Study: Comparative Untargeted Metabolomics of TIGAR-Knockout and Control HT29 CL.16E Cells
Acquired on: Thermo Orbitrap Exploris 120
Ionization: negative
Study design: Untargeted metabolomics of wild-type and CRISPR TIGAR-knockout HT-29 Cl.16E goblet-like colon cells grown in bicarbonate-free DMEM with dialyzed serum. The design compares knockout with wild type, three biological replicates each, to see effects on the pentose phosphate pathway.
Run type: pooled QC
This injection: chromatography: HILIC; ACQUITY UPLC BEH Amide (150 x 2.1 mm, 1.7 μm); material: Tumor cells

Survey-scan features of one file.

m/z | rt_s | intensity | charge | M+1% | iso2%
303.2330 | 54 | 6.0e5 | 1 | 23 | -
311.2956 | 54 | 5.2e5 | 1 | 28 | -
309.2798 | 54 | 3.1e5 | 1 | 19 | -
301.2173 | 54 | 2.8e5 | 1 | 20 | -
200.0117 | 54 | 1.5e5 | - | - | -
211.0546 | 54 | 1.4e5 | - | - | -
329.2488 | 55 | 2.6e5 | 1 | 24 | -
297.2799 | 55 | 1.3e5 | - | - | -
307.2642 | 55 | 1.2e5 | - | - | -
184.0437 | 55 | 1.1e5 | - | - | -
342.2636 | 55 | 7.5e4 | - | - | -
385.2525 | 55 | 3.2e5 | 1 | 21 | -
305.2488 | 55 | 1.6e5 | 1 | 28 | -
295.2640 | 55 | 1.3e5 | - | - | -
285.1342 | 55 | 8.9e4 | - | - | -
154.9474 | 55 | 3.3e5 | - | - | -
392.1557 | 55 | 7.6e4 | - | - | -
305.0372 | 55 | 6.9e4 | - | - | -
170.9969 | 56 | 4.2e5 | - | - | -
379.2516 | 56 | 1.5e5 | - | - | -
323.2572 | 56 | 1.4e5 | - | - | -
225.0253 | 56 | 5.8e5 | - | - | -
250.1449 | 56 | 4.4e5 | - | - | -
366.0300 | 56 | 4.0e5 | 1 | 19 | 74
240.0586 | 56 | 3.7e5 | - | - | -
177.0307 | 56 | 2.3e5 | - | - | -
151.0070 | 56 | 2.0e5 | - | - | -
261.0419 | 56 | 1.3e5 | - | - | -
215.1653 | 56 | 8.0e4 | - | - | -
335.0600 | 56 | 6.8e4 | - | - | -
244.1377 | 56 | 4.4e5 | 1 | 16 | -
166.0404 | 56 | 3.9e5 | - | - | -
241.0566 | 56 | 3.4e5 | - | - | -
215.0925 | 56 | 3.0e5 | - | - | -
150.0091 | 56 | 1.3e5 | - | - | -
370.2781 | 56 | 1.2e5 | - | - | -
368.2622 | 56 | 1.0e5 | - | - | -
324.1638 | 56 | 9.0e4 | - | - | -
332.1233 | 56 | 7.4e4 | - | - | -
159.1178 | 56 | 7.3e4 | - | - | -
398.1041 | 56 | 6.8e4 | - | - | -
209.0947 | 57 | 3.7e5 | - | - | -
172.9578 | 57 | 3.1e5 | - | - | -
166.0510 | 57 | 1.8e5 | - | - | -
203.0869 | 57 | 5.2e5 | - | - | -
277.1807 | 57 | 4.1e5 | 1 | 18 | -
277.2173 | 57 | 4.0e5 | - | - | -
295.2259 | 57 | 3.0e5 | - | - | -
351.2200 | 57 | 2.9e5 | - | - | -
357.1490 | 57 | 2.6e5 | - | - | -
180.0338 | 57 | 2.3e5 | - | - | -
185.9643 | 57 | 1.4e5 | - | - | -
155.0825 | 57 | 1.1e5 | - | - | -
254.9579 | 57 | 1.0e5 | - | - | -
194.0821 | 57 | 9.3e4 | - | - | -
154.9905 | 57 | 8.0e4 | - | - | -
247.0823 | 57 | 7.4e4 | - | - | -
177.0921 | 58 | 5.1e5 | 1 | 11 | -
239.2017 | 58 | 4.8e5 | - | - | -
312.2540 | 58 | 2.2e5 | - | - | -
333.0828 | 58 | 1.2e5 | - | - | -
159.1027 | 58 | 1.1e5 | - | - | -
204.0338 | 58 | 9.1e4 | - | - | -
208.9872 | 58 | 7.1e4 | - | - | -
279.9689 | 58 | 2.9e5 | - | - | -
269.2120 | 58 | 2.4e5 | - | - | -
171.1025 | 58 | 2.2e5 | - | - | -
215.0231 | 58 | 1.7e5 | - | - | -
187.0977 | 58 | 1.6e5 | - | - | -
179.0352 | 58 | 1.1e5 | - | - | -
251.2021 | 58 | 7.8e4 | - | - | -
225.1860 | 58 | 5.7e5 | 1 | 14 | -
299.2016 | 58 | 3.1e5 | - | - | -
229.1081 | 58 | 2.6e5 | - | - | -
253.1235 | 58 | 1.5e5 | - | - | -
185.1180 | 58 | 1.1e5 | - | - | -
301.0364 | 58 | 1.0e5 | - | - | -
173.0821 | 58 | 9.9e4 | - | - | -
267.0879 | 58 | 9.9e4 | - | - | -
281.9657 | 58 | 9.4e4 | - | - | -
182.0825 | 58 | 8.8e4 | - | - | -
385.2523 | 59 | 3.6e5 | 1 | 19 | -
163.0764 | 59 | 2.2e5 | - | - | -
183.0518 | 59 | 1.5e5 | - | - | -
201.1132 | 59 | 1.2e5 | - | - | -
187.9428 | 59 | 8.3e4 | - | - | -
308.0017 | 59 | 6.9e4 | - | - | -
183.1390 | 59 | 2.8e5 | - | - | -
344.0414 | 59 | 1.9e5 | - | - | -
243.0965 | 59 | 1.4e5 | - | - | -
301.2173 | 59 | 1.3e5 | - | - | -
223.0724 | 59 | 1.2e5 | - | - | -
261.0147 | 59 | 8.2e4 | - | - | -
284.2231 | 60 | 2.9e5 | - | - | -
343.1696 | 60 | 5.2e5 | 1 | 24 | -
219.1752 | 60 | 1.4e5 | - | - | -
260.0345 | 60 | 1.2e5 | - | - | -
187.1339 | 60 | 7.4e4 | - | - | -
381.1912 | 60 | 3.2e5 | 1 | 22 | -
271.0756 | 60 | 2.1e5 | - | - | -
172.0437 | 60 | 1.2e5 | - | - | -
159.9686 | 60 | 1.1e5 | - | - | -
211.1340 | 60 | 8.8e4 | - | - | -
184.0605 | 60 | 7.3e4 | - | - | -
157.0506 | 61 | 6.4e5 | 1 | 9 | -
220.0286 | 61 | 5.4e5 | 1 | 13 | -
166.0511 | 61 | 2.8e5 | - | - | -
230.0040 | 61 | 2.5e5 | - | - | -
177.0229 | 61 | 1.9e5 | - | - | -
194.9057 | 61 | 1.4e5 | - | - | -
212.0750 | 61 | 2.0e5 | - | - | -
230.0242 | 61 | 1.5e5 | - | - | -
182.0130 | 61 | 1.5e5 | - | - | -
272.0348 | 61 | 1.0e5 | - | - | -
166.0064 | 61 | 8.8e4 | - | - | -
215.0126 | 61 | 6.9e4 | - | - | -
169.1233 | 61 | 4.1e5 | - | - | -
389.0758 | 61 | 3.0e5 | - | - | -
300.0396 | 61 | 2.8e5 | - | - | -
241.0565 | 61 | 2.5e5 | - | - | -
226.1814 | 61 | 2.3e5 | - | - | -
398.1040 | 61 | 2.1e5 | - | - | -
270.2075 | 61 | 1.9e5 | - | - | -
225.0451 | 61 | 1.8e5 | - | - | -
215.0828 | 61 | 1.8e5 | - | - | -
371.0654 | 61 | 1.7e5 | - | - | -
274.0139 | 61 | 1.5e5 | - | - | -
319.2276 | 61 | 1.5e5 | - | - | -
342.0775 | 61 | 1.3e5 | - | - | -
355.3211 | 61 | 1.1e5 | - | - | -
317.0370 | 61 | 1.1e5 | - | - | -
327.1908 | 61 | 9.4e4 | - | - | -
233.0239 | 61 | 9.2e4 | - | - | -
387.0415 | 61 | 9.0e4 | - | - | -
375.1839 | 61 | 8.9e4 | - | - | -
222.0520 | 61 | 8.7e4 | - | - | -
301.0517 | 61 | 8.2e4 | - | - | -
248.0347 | 62 | 6.1e5 | - | - | -
152.0353 | 62 | 5.2e5 | - | - | -
230.0459 | 62 | 4.8e5 | - | - | -
335.1867 | 62 | 4.2e5 | - | - | -
167.0200 | 62 | 3.8e5 | - | - | -
224.0272 | 62 | 3.7e5 | - | - | -
226.0356 | 62 | 3.6e5 | - | - | -
337.2053 | 62 | 3.4e5 | - | - | -
295.2277 | 62 | 3.3e5 | - | - | -
225.0253 | 62 | 3.1e5 | - | - | -
301.1669 | 62 | 3.1e5 | - | - | -
197.0930 | 62 | 3.1e5 | - | - | -
353.1996 | 62 | 2.8e5 | - | - | -
271.2278 | 62 | 2.8e5 | - | - | -
164.0025 | 62 | 2.8e5 | - | - | -
213.0768 | 62 | 2.7e5 | - | - | -
341.1948 | 62 | 2.5e5 | 1 | 26 | -
359.0466 | 62 | 2.2e5 | 1 | 36 | -
169.0872 | 62 | 2.2e5 | - | - | -
168.0664 | 62 | 2.2e5 | - | - | -
321.0914 | 62 | 2.1e5 | - | - | -
366.1663 | 62 | 1.9e5 | - | - | -
260.1139 | 62 | 1.8e5 | - | - | -
245.1031 | 62 | 1.8e5 | - | - | -
181.0256 | 62 | 1.7e5 | - | - | -
304.1060 | 62 | 1.6e5 | - | - | -
200.0930 | 62 | 1.4e5 | - | - | -
308.2958 | 62 | 1.4e5 | - | - | -
229.1347 | 62 | 1.3e5 | - | - | -
275.0455 | 62 | 1.3e5 | - | - | -
326.1247 | 62 | 1.3e5 | - | - | -
172.0618 | 62 | 1.3e5 | - | - | -
334.3118 | 62 | 1.3e5 | - | - | -
321.0648 | 62 | 1.3e5 | - | - | -
266.1511 | 62 | 1.2e5 | - | - | -
214.0721 | 62 | 1.2e5 | - | - | -
151.0764 | 62 | 1.2e5 | - | - | -
216.1063 | 62 | 1.2e5 | - | - | -
170.0457 | 62 | 1.2e5 | - | - | -
327.0674 | 62 | 1.1e5 | - | - | -
211.1703 | 62 | 1.1e5 | - | - | -
214.0292 | 62 | 1.1e5 | - | - | -
180.0669 | 62 | 1.1e5 | - | - | -
257.1032 | 62 | 1.1e5 | - | - | -
300.0675 | 62 | 1.0e5 | - | - | -
169.0254 | 62 | 1.0e5 | - | - | -
301.0236 | 62 | 1.0e5 | - | - | -
225.1495 | 62 | 1.0e5 | - | - | -
169.0509 | 62 | 9.9e4 | - | - | -
200.0563 | 62 | 9.6e4 | - | - | -
294.0402 | 62 | 9.5e4 | - | - | -
152.0024 | 62 | 9.5e4 | - | - | -
332.1229 | 62 | 9.4e4 | - | - | -
197.0202 | 62 | 8.8e4 | - | - | -
165.9910 | 62 | 8.8e4 | - | - | -
169.9626 | 62 | 8.7e4 | - | - | -
353.2142 | 62 | 8.5e4 | - | - | -
203.0560 | 62 | 8.3e4 | - | - | -
229.0103 | 62 | 8.2e4 | - | - | -
321.2101 | 62 | 8.1e4 | - | - | -
195.0787 | 62 | 8.1e4 | - | - | -
229.0720 | 62 | 7.9e4 | - | - | -
159.0423 | 62 | 7.7e4 | - | - | -
156.0668 | 62 | 7.1e4 | - | - | -
155.0099 | 62 | 6.8e4 | - | - | -
208.0649 | 62 | 6.6e5 | 1 | 13 | -
331.2675 | 62 | 6.5e5 | 1 | 20 | -
350.3058 | 62 | 6.0e5 | 1 | 20 | -
268.1303 | 62 | 5.7e5 | - | - | -
186.0773 | 62 | 5.6e5 | 1 | 13 | -
239.1038 | 62 | 5.3e5 | 1 | 13 | 14
209.0948 | 62 | 4.9e5 | - | - | -
187.0613 | 62 | 4.5e5 | - | - | -
319.0161 | 62 | 3.3e5 | - | - | -
381.2310 | 62 | 3.0e5 | 1 | 18 | -
277.1445 | 62 | 3.0e5 | - | - | -
277.0136 | 62 | 2.9e5 | - | - | -
201.0766 | 62 | 2.8e5 | - | - | -
312.1567 | 62 | 2.7e5 | - | - | -
323.1155 | 62 | 2.6e5 | - | - | -
295.1298 | 62 | 2.6e5 | - | - | -
256.0205 | 62 | 2.4e5 | - | - | -
182.0208 | 62 | 2.3e5 | - | - | -
190.0718 | 62 | 2.3e5 | - | - | -
187.0979 | 62 | 2.2e5 | - | - | -
254.1035 | 62 | 2.2e5 | - | - | -
251.0345 | 62 | 2.1e5 | - | - | -
198.0769 | 62 | 2.1e5 | - | - | -
345.1854 | 62 | 2.0e5 | - | - | -
358.2405 | 62 | 1.9e5 | - | - | -
327.1799 | 62 | 1.9e5 | - | - | -
353.3056 | 62 | 1.8e5 | - | - | -
159.0664 | 62 | 1.8e5 | - | - | -
309.2798 | 62 | 1.8e5 | - | - | -
267.1027 | 62 | 1.8e5 | - | - | -
227.1036 | 62 | 1.8e5 | - | - | -
221.0058 | 62 | 1.7e5 | - | - | -
368.0884 | 62 | 1.5e5 | - | - | -
397.2260 | 62 | 1.5e5 | - | - | -
366.3007 | 62 | 1.5e5 | - | - | -
325.1408 | 62 | 1.3e5 | - | - | -
204.9131 | 62 | 1.2e5 | - | - | -
309.1010 | 62 | 1.2e5 | - | - | -
358.1089 | 62 | 1.1e5 | - | - | -
264.1352 | 62 | 1.1e5 | - | - | -
258.0983 | 62 | 1.0e5 | - | - | -
284.1250 | 62 | 1.0e5 | - | - | -
231.0877 | 62 | 1.0e5 | - | - | -
217.0285 | 62 | 9.7e4 | - | - | -
309.0479 | 62 | 9.7e4 | - | - | -
277.0330 | 62 | 9.4e4 | - | - | -
154.0258 | 62 | 9.4e4 | - | - | -
313.1643 | 62 | 9.1e4 | - | - | -
153.0668 | 62 | 9.1e4 | - | - | -
285.0983 | 62 | 8.8e4 | - | - | -
226.0474 | 62 | 8.6e4 | - | - | -
154.0988 | 62 | 8.5e4 | - | - | -
271.1298 | 62 | 8.4e4 | - | - | -
203.0927 | 62 | 8.3e4 | - | - | -
272.0459 | 62 | 8.3e4 | - | - | -
250.0932 | 62 | 7.9e4 | - | - | -
359.1645 | 62 | 7.8e4 | - | - | -
215.0562 | 62 | 7.6e4 | - | - | -
339.1663 | 62 | 7.5e4 | - | - | -
355.1942 | 62 | 7.4e4 | - | - | -
313.2387 | 62 | 7.3e4 | - | - | -
270.0986 | 62 | 7.3e4 | - | - | -
271.0408 | 62 | 6.8e4 | - | - | -
278.2490 | 62 | 5.0e5 | - | - | -
277.0959 | 62 | 4.4e5 | - | - | -
309.1732 | 62 | 3.7e5 | 1 | 21 | -
291.1600 | 62 | 3.3e5 | 1 | 27 | -
324.2909 | 62 | 3.2e5 | - | - | -
249.0187 | 62 | 3.0e5 | - | - | -
293.2123 | 62 | 2.9e5 | - | - | -
279.2329 | 62 | 2.5e5 | - | - | -
204.0665 | 62 | 2.1e5 | - | - | -
224.0931 | 62 | 1.8e5 | - | - | -
391.2614 | 62 | 1.8e5 | - | - | -
311.2227 | 62 | 1.7e5 | - | - | -
279.0930 | 62 | 1.6e5 | - | - | -
299.1418 | 62 | 1.6e5 | - | - | -
341.2689 | 62 | 1.5e5 | - | - | -
349.2412 | 62 | 1.4e5 | - | - | -
158.0612 | 62 | 1.4e5 | - | - | -
227.0925 | 62 | 1.4e5 | - | - | -
212.0678 | 62 | 1.3e5 | - | - | -
367.2435 | 62 | 1.2e5 | - | - | -
226.0290 | 62 | 1.2e5 | - | - | -
259.1187 | 62 | 1.2e5 | - | - | -
327.2905 | 62 | 1.1e5 | - | - | -
348.1325 | 62 | 1.1e5 | - | - | -
154.0510 | 62 | 1.0e5 | - | - | -
371.1041 | 62 | 1.0e5 | - | - | -
197.0822 | 62 | 1.0e5 | - | - | -
226.0834 | 62 | 9.8e4 | - | - | -
192.9924 | 62 | 9.4e4 | - | - | -
231.0079 | 62 | 9.0e4 | - | - | -
180.0414 | 62 | 8.7e4 | - | - | -
165.0670 | 62 | 8.0e4 | - | - | -
213.0878 | 62 | 7.9e4 | - | - | -
201.0882 | 62 | 7.9e4 | - | - | -
357.0773 | 62 | 7.8e4 | - | - | -
216.1243 | 62 | 7.8e4 | - | - | -
226.9945 | 62 | 7.8e4 | - | - | -
240.0879 | 62 | 7.7e4 | - | - | -
303.2330 | 62 | 7.5e4 | - | - | -
155.0212 | 62 | 6.9e4 | - | - | -
266.0591 | 62 | 6.9e4 | - | - | -
365.2463 | 63 | 3.6e5 | - | - | -
342.1551 | 63 | 2.8e5 | - | - | -
378.1399 | 63 | 2.6e5 | - | - | -
273.0299 | 63 | 1.5e5 | - | - | -
365.1168 | 63 | 1.3e5 | - | - | -
170.0823 | 63 | 1.2e5 | - | - | -
167.0461 | 63 | 1.0e5 | - | - | -
161.0216 | 63 | 9.8e4 | - | - | -
237.0915 | 63 | 2.2e5 | - | - | -
383.0550 | 63 | 1.9e5 | - | - | -
304.1135 | 63 | 1.7e5 | - | - | -
155.0268 | 63 | 1.1e5 | - | - | -
155.1078 | 63 | 3.6e5 | - | - | -
225.0076 | 63 | 3.5e5 | - | - | -
183.1390 | 64 | 4.8e5 | 1 | 12 | -
297.0472 | 64 | 4.0e5 | 1 | 26 | -
153.0920 | 64 | 8.8e4 | - | - | -
197.1548 | 64 | 2.1e5 | - | - | -
337.1715 | 64 | 1.3e5 | - | - | -
310.2388 | 64 | 4.8e5 | 1 | 18 | -
226.1813 | 64 | 3.5e5 | 1 | 12 | -
161.0357 | 64 | 2.5e5 | - | - | -
324.2544 | 64 | 1.8e5 | - | - | -
326.0317 | 65 | 3.7e5 | 1 | 16 | -
299.2592 | 65 | 3.7e5 | 1 | 18 | -
262.9414 | 65 | 3.5e5 | - | - | -
389.1213 | 65 | 3.2e5 | 1 | 23 | -
240.0559 | 65 | 3.0e5 | - | - | -
240.9594 | 65 | 1.4e5 | - | - | -
342.0047 | 65 | 1.1e5 | - | - | -
281.1507 | 65 | 9.5e4 | - | - | -
292.2283 | 65 | 4.4e5 | 1 | 20 | -
159.0347 | 65 | 8.1e4 | - | - | -
157.9319 | 65 | 7.5e4 | - | - | -
166.0404 | 65 | 3.0e5 | - | - | -
150.0103 | 65 | 9.0e4 | - | - | -
279.1238 | 66 | 3.8e5 | 1 | 21 | -
368.3164 | 66 | 1.5e5 | - | - | -
219.1027 | 66 | 8.8e4 | - | - | -
357.0131 | 66 | 8.1e4 | - | - | -
221.0222 | 67 | 4.0e5 | 1 | 12 | -
199.0069 | 67 | 1.3e5 | - | - | -
168.1392 | 67 | 1.3e5 | - | - | -
245.0410 | 67 | 1.2e5 | - | - | -
325.2860 | 67 | 9.5e4 | - | - | -
154.1239 | 67 | 7.0e4 | - | - | -
178.0181 | 67 | 2.9e5 | 1 | 9 | -
276.2332 | 67 | 1.8e5 | 1 | 27 | -
187.9996 | 67 | 9.9e4 | - | - | -
332.2361 | 67 | 9.8e4 | - | - | -
263.0595 | 67 | 7.8e4 | - | - | -
156.1030 | 68 | 1.3e5 | - | - | -
355.1669 | 68 | 7.7e4 | - | - | -
370.3321 | 68 | 4.0e5 | 1 | 25 | -
326.2701 | 68 | 2.4e5 | 1 | 28 | -
385.1780 | 68 | 2.0e5 | - | - | -
270.2439 | 68 | 1.7e5 | - | - | -
159.1026 | 68 | 1.2e5 | - | - | -
152.0024 | 68 | 2.9e5 | - | - | -
335.1106 | 68 | 1.5e5 | - | - | -
256.1013 | 68 | 1.2e5 | - | - | -
219.0447 | 68 | 1.1e5 | - | - | -
196.0287 | 69 | 3.9e5 | - | - | -
184.1344 | 69 | 2.2e5 | - | - | -
163.0404 | 69 | 1.1e5 | - | - | -
203.0715 | 69 | 8.9e4 | - | - | -
323.1399 | 69 | 8.4e4 | - | - | -
348.2304 | 69 | 8.3e4 | - | - | -
271.2279 | 69 | 4.4e5 | 1 | 16 | -
170.1187 | 69 | 3.0e5 | - | - | -
250.1449 | 69 | 2.1e5 | - | - | -
160.0376 | 69 | 1.5e5 | - | - | -
224.0273 | 69 | 8.5e4 | - | - | -
345.1005 | 69 | 7.7e4 | - | - | -
185.0610 | 69 | 7.6e4 | - | - | -
213.1497 | 69 | 7.2e4 | - | - | -
153.9816 | 69 | 6.1e5 | - | - | -
242.1762 | 69 | 1.7e5 | - | - | -
371.2069 | 69 | 7.4e4 | - | - | -
214.1087 | 69 | 7.1e4 | - | - | -
262.0123 | 70 | 6.3e5 | 1 | 12 | 5
194.0458 | 70 | 1.3e5 | - | - | -
221.0819 | 70 | 7.5e4 | - | - | -
185.1182 | 70 | 2.0e5 | - | - | -
241.0396 | 70 | 1.5e5 | - | - | -
150.9889 | 70 | 9.7e4 | - | - | -
198.1135 | 70 | 9.7e4 | - | - | -
159.0094 | 70 | 9.7e4 | - | - | -
301.0058 | 70 | 8.9e4 | - | - | -
334.0409 | 70 | 1.6e5 | 1 | 25 | 66
200.9863 | 70 | 1.5e5 | - | - | -
308.2231 | 70 | 8.2e4 | - | - | -
194.0571 | 71 | 4.6e5 | 1 | 11 | -
253.0400 | 71 | 3.8e5 | - | - | -
